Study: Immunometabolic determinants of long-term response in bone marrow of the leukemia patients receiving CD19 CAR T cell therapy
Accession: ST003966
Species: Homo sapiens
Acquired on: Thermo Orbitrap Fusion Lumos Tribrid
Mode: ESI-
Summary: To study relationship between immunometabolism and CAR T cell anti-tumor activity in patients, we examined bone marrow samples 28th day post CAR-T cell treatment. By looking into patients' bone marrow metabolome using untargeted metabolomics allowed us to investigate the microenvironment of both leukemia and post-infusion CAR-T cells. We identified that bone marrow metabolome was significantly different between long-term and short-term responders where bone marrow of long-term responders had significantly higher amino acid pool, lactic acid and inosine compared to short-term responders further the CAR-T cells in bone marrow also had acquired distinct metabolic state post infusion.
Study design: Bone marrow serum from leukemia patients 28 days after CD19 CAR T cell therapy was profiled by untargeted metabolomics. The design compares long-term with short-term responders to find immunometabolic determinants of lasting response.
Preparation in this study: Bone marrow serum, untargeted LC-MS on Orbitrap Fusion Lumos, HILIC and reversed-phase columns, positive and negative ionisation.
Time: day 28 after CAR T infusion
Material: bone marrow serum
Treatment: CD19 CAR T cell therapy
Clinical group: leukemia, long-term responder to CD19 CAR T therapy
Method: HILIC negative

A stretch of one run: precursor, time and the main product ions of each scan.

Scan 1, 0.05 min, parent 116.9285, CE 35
High (> 50 %):
99.925; 116.928

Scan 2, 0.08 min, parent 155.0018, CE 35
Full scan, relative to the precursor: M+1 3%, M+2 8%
High (> 50 %):
59.013

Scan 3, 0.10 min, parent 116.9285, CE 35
High (> 50 %):
100.925
Mid (10–50 %):
59.013
Low (≤ 10 %):
73.029

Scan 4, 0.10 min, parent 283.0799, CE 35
High (> 50 %):
283.079
Mid (10–50 %):
59.013; 265.253; 268.056

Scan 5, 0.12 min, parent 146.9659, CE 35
High (> 50 %):
61.988

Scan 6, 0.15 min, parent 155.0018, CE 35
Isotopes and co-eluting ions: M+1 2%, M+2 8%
High (> 50 %):
59.013

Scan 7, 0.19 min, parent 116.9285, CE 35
High (> 50 %):
100.925
Mid (10–50 %):
59.013

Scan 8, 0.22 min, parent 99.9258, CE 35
High (> 50 %):
59.013

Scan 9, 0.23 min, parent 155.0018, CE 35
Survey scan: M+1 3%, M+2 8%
High (> 50 %):
59.013

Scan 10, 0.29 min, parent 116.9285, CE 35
High (> 50 %):
100.925
Mid (10–50 %):
59.013

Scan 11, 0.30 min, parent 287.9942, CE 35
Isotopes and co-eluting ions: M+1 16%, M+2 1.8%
High (> 50 %):
59.013

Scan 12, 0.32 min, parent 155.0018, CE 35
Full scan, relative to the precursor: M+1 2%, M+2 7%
High (> 50 %):
59.013

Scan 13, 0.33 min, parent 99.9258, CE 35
High (> 50 %):
59.013

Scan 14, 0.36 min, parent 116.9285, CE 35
High (> 50 %):
99.925; 116.928

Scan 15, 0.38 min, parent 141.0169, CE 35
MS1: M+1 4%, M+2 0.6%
High (> 50 %):
59.013

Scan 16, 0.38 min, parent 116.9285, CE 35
High (> 50 %):
100.925
Mid (10–50 %):
59.013

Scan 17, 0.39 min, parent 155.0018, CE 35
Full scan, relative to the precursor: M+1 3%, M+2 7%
High (> 50 %):
59.013

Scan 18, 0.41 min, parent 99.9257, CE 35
High (> 50 %):
59.013

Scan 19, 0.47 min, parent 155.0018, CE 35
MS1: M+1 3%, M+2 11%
High (> 50 %):
59.013

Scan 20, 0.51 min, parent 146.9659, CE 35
High (> 50 %):
61.988

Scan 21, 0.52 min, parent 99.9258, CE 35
High (> 50 %):
59.013

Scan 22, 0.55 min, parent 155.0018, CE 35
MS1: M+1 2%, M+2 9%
High (> 50 %):
59.013

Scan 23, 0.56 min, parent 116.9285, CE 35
High (> 50 %):
100.925
Mid (10–50 %):
59.013

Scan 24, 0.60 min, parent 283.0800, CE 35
High (> 50 %):
283.079
Mid (10–50 %):
59.014; 61.988; 268.056
Low (≤ 10 %):
65.077; 80.965; 118.121; 119.017; 169.018; 208.898

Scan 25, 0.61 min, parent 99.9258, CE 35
High (> 50 %):
59.013

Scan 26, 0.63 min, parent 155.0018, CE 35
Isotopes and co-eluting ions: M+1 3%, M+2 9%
High (> 50 %):
59.013

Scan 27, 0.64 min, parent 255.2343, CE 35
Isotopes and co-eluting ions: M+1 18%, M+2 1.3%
High (> 50 %):
255.233
Low (≤ 10 %):
59.013; 61.988; 73.921; 76.970; 79.957; 85.925; 98.055; 99.925; 99.978; 116.928; 154.947; 158.202; 172.957; 188.106

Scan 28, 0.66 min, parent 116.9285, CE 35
High (> 50 %):
100.925
Mid (10–50 %):
59.013

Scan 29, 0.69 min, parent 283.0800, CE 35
High (> 50 %):
283.079
Mid (10–50 %):
59.014; 265.253; 268.056
Low (≤ 10 %):
51.049; 61.988; 79.957; 80.965; 85.959; 116.864; 143.118; 209.134; 256.132; 263.950

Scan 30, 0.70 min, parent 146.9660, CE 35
High (> 50 %):
61.988

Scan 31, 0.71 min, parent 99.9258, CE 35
High (> 50 %):
59.013

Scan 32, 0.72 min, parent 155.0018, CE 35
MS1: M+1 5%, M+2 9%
High (> 50 %):
59.013

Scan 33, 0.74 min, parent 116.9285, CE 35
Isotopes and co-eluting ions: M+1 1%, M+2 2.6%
High (> 50 %):
99.925; 116.928

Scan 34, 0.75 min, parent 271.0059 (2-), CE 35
High (> 50 %):
79.957
Mid (10–50 %):
80.965; 231.027; 271.005; 382.096
Low (≤ 10 %):
96.960; 191.049; 231.528; 381.089; 383.100

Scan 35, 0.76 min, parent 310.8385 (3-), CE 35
High (> 50 %):
183.011; 266.848; 310.838
Mid (10–50 %):
78.919; 80.916; 184.019; 186.922
Low (≤ 10 %):
156.929; 158.927; 184.924; 197.027; 198.035; 292.827

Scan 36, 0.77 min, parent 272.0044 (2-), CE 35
High (> 50 %):
79.957
Mid (10–50 %):
80.965; 272.004
Low (≤ 10 %):
81.953; 96.960; 231.528; 232.025; 383.099; 384.094

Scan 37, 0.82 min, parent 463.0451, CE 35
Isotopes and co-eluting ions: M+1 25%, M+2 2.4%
High (> 50 %):
383.086
Mid (10–50 %):
225.055; 381.089; 463.044
Low (≤ 10 %):
79.957; 133.029; 155.008; 174.032; 197.060; 199.039; 201.055; 227.071; 345.112; 355.091; 365.076

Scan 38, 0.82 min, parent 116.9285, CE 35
High (> 50 %):
99.925; 116.928

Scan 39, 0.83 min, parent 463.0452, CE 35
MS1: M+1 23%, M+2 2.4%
High (> 50 %):
384.089
Mid (10–50 %):
79.957; 382.092; 383.086
Low (≤ 10 %):
80.965; 96.960; 133.029; 134.032; 201.055; 202.059; 225.055; 226.058; 346.117; 354.098; 356.094; 366.078

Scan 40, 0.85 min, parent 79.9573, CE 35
High (> 50 %):
79.957
Low (≤ 10 %):
58.014

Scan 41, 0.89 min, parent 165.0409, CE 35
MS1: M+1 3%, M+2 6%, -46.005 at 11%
High (> 50 %):
74.990; 149.009
Mid (10–50 %):
91.022; 93.001; 165.040
Low (≤ 10 %):
59.967

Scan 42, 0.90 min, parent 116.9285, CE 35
High (> 50 %):
99.925; 116.928

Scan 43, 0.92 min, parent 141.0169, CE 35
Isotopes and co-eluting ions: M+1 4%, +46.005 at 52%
High (> 50 %):
59.013

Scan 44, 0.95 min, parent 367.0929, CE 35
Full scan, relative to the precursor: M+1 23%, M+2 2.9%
High (> 50 %):
96.960; 98.955
Mid (10–50 %):
98.964

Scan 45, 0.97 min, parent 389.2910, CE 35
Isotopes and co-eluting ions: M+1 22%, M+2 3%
High (> 50 %):
59.013

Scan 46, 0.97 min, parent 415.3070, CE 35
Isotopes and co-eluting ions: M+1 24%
High (> 50 %):
59.013

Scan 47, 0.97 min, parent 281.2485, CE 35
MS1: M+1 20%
High (> 50 %):
281.248
Low (≤ 10 %):
281.211; 281.277; 281.284

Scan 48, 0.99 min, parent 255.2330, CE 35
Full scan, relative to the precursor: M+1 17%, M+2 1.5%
High (> 50 %):
255.233
Low (≤ 10 %):
255.201

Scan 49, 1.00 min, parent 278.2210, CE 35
High (> 50 %):
126.016; 153.107; 170.203; 278.220
Mid (10–50 %):
252.829

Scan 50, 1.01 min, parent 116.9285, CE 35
High (> 50 %):
99.925; 116.928

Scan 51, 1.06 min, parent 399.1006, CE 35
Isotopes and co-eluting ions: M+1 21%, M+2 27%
High (> 50 %):
337.100
Low (≤ 10 %):
96.960; 338.103

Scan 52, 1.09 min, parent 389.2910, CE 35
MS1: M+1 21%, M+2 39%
High (> 50 %):
59.013

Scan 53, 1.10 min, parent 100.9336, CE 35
High (> 50 %):
59.013
Low (≤ 10 %):
60.017; 83.930; 100.933

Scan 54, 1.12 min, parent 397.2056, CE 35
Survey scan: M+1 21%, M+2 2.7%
High (> 50 %):
96.960
Mid (10–50 %):
397.205

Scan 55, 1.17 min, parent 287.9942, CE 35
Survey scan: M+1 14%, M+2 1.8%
High (> 50 %):
59.013

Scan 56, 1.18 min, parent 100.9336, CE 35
High (> 50 %):
59.013
Low (≤ 10 %):
60.017; 83.930; 100.933

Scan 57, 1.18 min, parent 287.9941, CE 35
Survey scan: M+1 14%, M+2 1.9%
High (> 50 %):
59.013
Mid (10–50 %):
60.017

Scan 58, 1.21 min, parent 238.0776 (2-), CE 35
High (> 50 %):
96.960
Mid (10–50 %):
238.077

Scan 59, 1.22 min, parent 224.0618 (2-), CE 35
High (> 50 %):
96.960; 224.061
Low (≤ 10 %):
351.162

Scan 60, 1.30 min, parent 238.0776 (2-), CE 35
High (> 50 %):
96.960
Mid (10–50 %):
238.077

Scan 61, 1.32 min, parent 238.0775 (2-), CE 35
High (> 50 %):
96.960
Mid (10–50 %):
238.077
Low (≤ 10 %):
223.028

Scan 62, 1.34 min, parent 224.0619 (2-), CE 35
High (> 50 %):
96.960; 224.061
Low (≤ 10 %):
351.162

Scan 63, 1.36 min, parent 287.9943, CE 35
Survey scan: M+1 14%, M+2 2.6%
High (> 50 %):
59.013
